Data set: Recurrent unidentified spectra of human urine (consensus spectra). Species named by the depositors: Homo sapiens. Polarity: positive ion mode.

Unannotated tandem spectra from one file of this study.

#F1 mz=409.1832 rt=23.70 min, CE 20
(66.064, 22), (80.948, 129), (90.090, 18), (90.977, 27), (107.966, 35), (110.927, 22), (141.990, 11), (178.225, 65), (220.934, 39), (248.901, 21), (258.748, 19), (278.891, 22), (288.872, 23), (327.146, 36), (340.862, 21), (344.798, 28), (345.157, 22), (349.182, 22), (350.893, 21), (362.807, 20), (385.801, 38), (386.799, 52), (406.184, 22), (409.182, 1000)

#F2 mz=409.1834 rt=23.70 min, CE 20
(80.948, 92), (82.945, 12), (84.929, 21), (90.977, 50), (107.966, 11), (149.131, 22), (178.226, 37), (184.789, 13), (185.937, 18), (190.046, 23), (191.979, 17), (220.934, 51), (248.844, 14), (326.799, 24), (328.868, 20), (340.863, 39), (340.982, 23), (344.797, 29), (345.156, 39), (362.811, 19), (363.826, 22), (385.801, 28), (386.798, 44), (409.183, 1000)

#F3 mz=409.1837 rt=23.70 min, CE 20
(80.948, 137), (90.977, 43), (107.967, 47), (177.992, 14), (220.935, 62), (230.249, 23), (250.824, 20), (263.163, 27), (278.894, 30), (282.905, 28), (337.004, 25), (340.863, 34), (340.986, 26), (342.754, 27), (345.158, 26), (350.893, 26), (368.796, 29), (369.164, 22), (385.801, 44), (386.796, 35), (409.183, 1000)

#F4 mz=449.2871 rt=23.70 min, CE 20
(57.069, 16), (71.085, 15), (81.069, 11), (85.101, 9), (89.059, 24), (121.064, 14), (133.085, 21), (165.090, 18), (184.073, 32), (274.144, 31), (418.822, 12), (427.829, 81), (428.332, 47), (449.287, 1000)

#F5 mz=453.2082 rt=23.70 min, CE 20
(143.884, 11), (177.126, 9), (178.218, 20), (185.042, 17), (313.198, 18), (330.256, 16), (385.180, 19), (412.264, 45), (430.140, 41), (453.210, 1000)

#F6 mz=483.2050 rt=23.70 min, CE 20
(178.226, 87), (337.109, 932), (355.120, 177), (378.135, 59), (442.269, 41), (483.204, 1000)

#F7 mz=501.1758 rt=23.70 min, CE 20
(63.094, 51), (80.948, 97), (120.932, 54), (125.051, 54), (143.846, 52), (226.068, 54), (299.019, 381), (317.028, 47), (341.031, 113), (343.046, 144), (355.082, 253), (371.163, 110), (377.808, 47), (399.108, 1000), (401.087, 73), (501.175, 545)

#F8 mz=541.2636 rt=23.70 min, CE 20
(82.892, 40), (90.106, 50), (168.103, 56), (246.810, 41), (287.070, 48), (324.893, 45), (348.701, 59), (396.920, 46), (425.516, 48), (439.735, 45), (443.061, 52), (469.573, 52), (541.263, 1000)

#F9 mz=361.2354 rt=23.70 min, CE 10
(220.935, 9), (361.235, 1000)

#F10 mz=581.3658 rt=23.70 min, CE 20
(80.948, 31), (113.902, 19), (129.058, 20), (138.028, 12), (173.078, 54), (206.946, 18), (208.068, 11), (228.998, 40), (258.190, 17), (261.127, 16), (271.836, 18), (288.923, 22), (290.197, 18), (427.298, 22), (487.145, 19), (508.233, 19), (563.553, 19), (581.365, 1000)

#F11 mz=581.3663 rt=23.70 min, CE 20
(55.948, 33), (56.953, 34), (62.988, 19), (73.938, 29), (89.060, 35), (173.078, 64), (178.229, 56), (228.998, 56), (288.921, 61), (293.906, 29), (376.926, 47), (425.102, 32), (544.708, 37), (574.757, 31), (581.366, 1000)

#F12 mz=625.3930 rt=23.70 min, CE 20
(83.081, 53), (114.051, 52), (124.057, 45), (168.971, 57), (173.079, 141), (228.998, 80), (230.993, 98), (288.923, 59), (294.011, 51), (334.293, 53), (343.999, 55), (389.031, 61), (490.745, 44), (541.394, 55), (625.392, 1000)

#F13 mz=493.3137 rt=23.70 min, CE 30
(228.998, 8), (493.314, 1000)

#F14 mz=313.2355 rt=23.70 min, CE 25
(248.901, 6), (266.912, 6), (313.235, 1000)

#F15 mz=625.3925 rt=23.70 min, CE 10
(51.017, 23), (71.081, 23), (98.872, 42), (173.078, 40), (201.889, 41), (262.104, 43), (315.892, 36), (404.014, 44), (453.442, 34), (465.826, 37), (556.297, 37), (625.392, 1000)

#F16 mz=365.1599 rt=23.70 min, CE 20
(62.967, 6), (80.948, 21), (90.977, 8), (178.134, 6), (220.935, 10), (228.998, 6), (230.952, 6), (232.928, 6), (242.120, 5), (268.978, 6), (341.802, 13), (342.800, 9), (353.085, 6), (365.157, 1000)

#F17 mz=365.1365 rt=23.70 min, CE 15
(80.948, 11), (90.977, 5), (228.998, 45), (229.996, 8), (247.002, 6), (365.136, 1000)

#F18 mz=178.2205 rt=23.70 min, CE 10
(51.000, 67), (66.032, 66), (82.078, 110), (90.063, 113), (101.915, 109), (113.964, 256), (114.037, 274), (121.028, 120), (131.017, 111), (131.975, 110), (136.925, 375), (137.923, 508), (137.964, 724), (147.905, 112), (153.937, 178), (154.936, 693), (155.053, 112), (155.933, 463), (155.975, 1000), (175.142, 150)

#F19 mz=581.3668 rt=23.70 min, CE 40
(64.977, 36), (66.916, 34), (80.948, 107), (82.945, 35), (90.977, 67), (120.939, 33), (169.213, 32), (173.078, 82), (178.214, 33), (181.222, 35), (184.889, 41), (226.998, 36), (228.998, 252), (229.997, 74), (230.993, 101), (239.965, 33), (279.315, 28), (288.253, 29), (306.185, 26), (395.883, 31), (458.290, 33), (470.332, 37), (489.667, 28), (492.807, 39), (526.018, 31), (535.709, 32), (549.810, 36), (581.366, 1000)

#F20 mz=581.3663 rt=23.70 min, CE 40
(78.104, 24), (80.948, 89), (90.977, 43), (93.932, 25), (96.922, 26), (111.042, 21), (113.913, 24), (138.034, 25), (155.068, 37), (173.078, 31), (178.224, 27), (196.096, 14), (226.997, 37), (228.998, 142), (229.996, 32), (230.993, 39), (264.202, 26), (272.996, 29), (312.949, 26), (469.238, 27), (472.828, 27), (581.365, 1000)

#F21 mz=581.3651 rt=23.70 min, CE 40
(58.058, 32), (64.060, 31), (66.961, 19), (80.948, 94), (82.945, 66), (89.060, 32), (90.977, 67), (173.079, 70), (184.889, 45), (185.871, 39), (228.999, 256), (229.995, 49), (230.994, 98), (245.722, 34), (260.712, 37), (285.855, 34), (405.389, 40), (426.174, 35), (426.211, 37), (453.925, 33), (581.366, 1000)

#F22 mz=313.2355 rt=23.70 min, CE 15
(230.890, 7), (248.901, 19), (266.912, 7), (267.929, 5), (313.235, 1000)

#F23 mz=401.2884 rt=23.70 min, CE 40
(77.903, 17), (80.948, 49), (82.945, 33), (84.960, 27), (89.869, 13), (90.005, 27), (90.977, 40), (102.894, 24), (111.031, 13), (133.020, 14), (180.135, 17), (192.911, 22), (214.917, 34), (232.928, 47), (234.139, 25), (259.714, 23), (288.924, 26), (350.152, 20), (365.024, 23), (370.986, 23), (401.288, 1000)

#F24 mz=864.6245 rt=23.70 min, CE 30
(87.039, 151), (89.055, 1000), (131.066, 43), (133.081, 568), (177.108, 105)

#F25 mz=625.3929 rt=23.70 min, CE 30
(58.022, 27), (65.984, 45), (68.040, 45), (80.948, 50), (90.977, 47), (152.048, 33), (173.079, 124), (220.934, 52), (228.998, 187), (230.994, 58), (253.908, 44), (265.878, 43), (287.705, 47), (316.017, 45), (348.878, 41), (376.796, 45), (490.030, 50), (499.588, 45), (564.806, 40), (566.804, 31), (575.368, 46), (625.392, 1000)

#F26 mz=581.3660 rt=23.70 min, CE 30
(56.923, 17), (80.948, 74), (90.977, 41), (150.855, 22), (166.941, 25), (173.078, 63), (178.228, 60), (224.031, 28), (228.998, 134), (230.994, 61), (252.051, 17), (372.071, 22), (378.065, 36), (388.432, 29), (444.948, 25), (511.290, 28), (564.171, 15), (573.241, 25), (581.366, 1000)

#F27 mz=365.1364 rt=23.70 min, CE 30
(80.948, 135), (82.945, 42), (90.977, 84), (173.078, 51), (184.028, 61), (202.039, 104), (202.982, 34), (207.054, 23), (211.025, 20), (228.998, 460), (229.036, 26), (229.996, 135), (243.099, 62), (247.002, 68), (310.950, 47), (365.136, 1000)

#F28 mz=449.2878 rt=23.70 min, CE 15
(173.078, 7), (228.998, 7), (449.287, 1000)

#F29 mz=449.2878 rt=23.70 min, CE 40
(80.948, 13), (90.977, 5), (111.042, 17), (112.049, 7), (127.037, 14), (156.076, 11), (173.078, 8), (184.889, 18), (186.086, 6), (199.094, 13), (215.089, 10), (228.998, 13), (230.993, 6), (337.162, 33), (449.287, 1000)

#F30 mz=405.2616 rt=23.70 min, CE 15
(405.261, 1000)

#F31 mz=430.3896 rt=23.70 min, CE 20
(311.295, 501), (430.389, 1000)

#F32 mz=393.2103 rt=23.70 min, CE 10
(393.210, 1000), (393.243, 60)

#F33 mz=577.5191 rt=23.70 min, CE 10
(355.069, 6), (577.518, 1000)

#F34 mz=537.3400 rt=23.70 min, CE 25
(537.340, 1000)

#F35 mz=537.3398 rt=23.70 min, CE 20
(537.340, 1000)

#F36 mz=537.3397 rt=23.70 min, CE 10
(537.340, 1000)

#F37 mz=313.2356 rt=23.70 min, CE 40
(80.948, 10), (84.960, 142), (91.054, 18), (100.967, 22), (102.970, 28), (113.964, 8), (117.980, 43), (118.978, 7), (125.986, 11), (143.997, 8), (174.901, 21), (192.911, 81), (210.921, 45), (215.927, 20), (218.905, 31), (233.937, 10), (256.954, 6), (313.236, 1000)

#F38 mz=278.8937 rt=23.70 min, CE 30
(80.948, 1000), (90.977, 89), (95.086, 42), (149.023, 333), (185.010, 131), (207.054, 45), (211.025, 76), (219.057, 398), (229.036, 240)

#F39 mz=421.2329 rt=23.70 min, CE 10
(421.233, 1000)

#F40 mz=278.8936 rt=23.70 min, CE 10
(80.948, 1000), (90.977, 66), (149.023, 305), (205.086, 42), (210.906, 108), (211.026, 156), (220.934, 95), (229.036, 135), (233.069, 69), (278.893, 449)

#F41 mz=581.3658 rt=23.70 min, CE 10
(581.366, 1000)

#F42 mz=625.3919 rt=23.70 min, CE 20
(339.288, 16), (625.392, 1000)

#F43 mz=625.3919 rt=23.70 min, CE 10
(625.392, 1000), (625.516, 31)

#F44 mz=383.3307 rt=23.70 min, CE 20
(81.070, 9), (109.101, 5), (247.242, 6), (303.178, 6), (325.274, 9), (336.895, 11), (342.018, 8), (360.029, 31), (361.026, 17), (365.320, 8), (383.331, 1000)

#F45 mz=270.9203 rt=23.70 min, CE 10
(188.919, 106), (206.930, 235), (224.942, 91), (229.894, 367), (229.946, 63), (247.904, 1000), (247.949, 57), (265.915, 426), (270.920, 135)

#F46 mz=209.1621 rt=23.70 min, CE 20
(84.960, 66), (116.962, 141), (117.960, 1000), (125.987, 43), (134.973, 91), (135.971, 177), (157.989, 68), (158.986, 113), (167.987, 329), (185.997, 203), (189.150, 65), (198.156, 74), (207.161, 43)

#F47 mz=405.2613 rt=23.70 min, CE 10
(405.261, 1000)

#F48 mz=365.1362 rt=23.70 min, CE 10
(228.998, 13), (365.136, 1000)

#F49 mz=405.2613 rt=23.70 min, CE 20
(405.261, 1000)

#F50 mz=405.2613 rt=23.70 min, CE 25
(405.261, 1000)

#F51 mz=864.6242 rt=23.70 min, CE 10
(133.081, 11), (177.108, 10), (603.534, 20), (604.536, 25), (605.547, 6), (679.409, 80), (680.414, 6), (847.598, 22), (864.624, 1000)
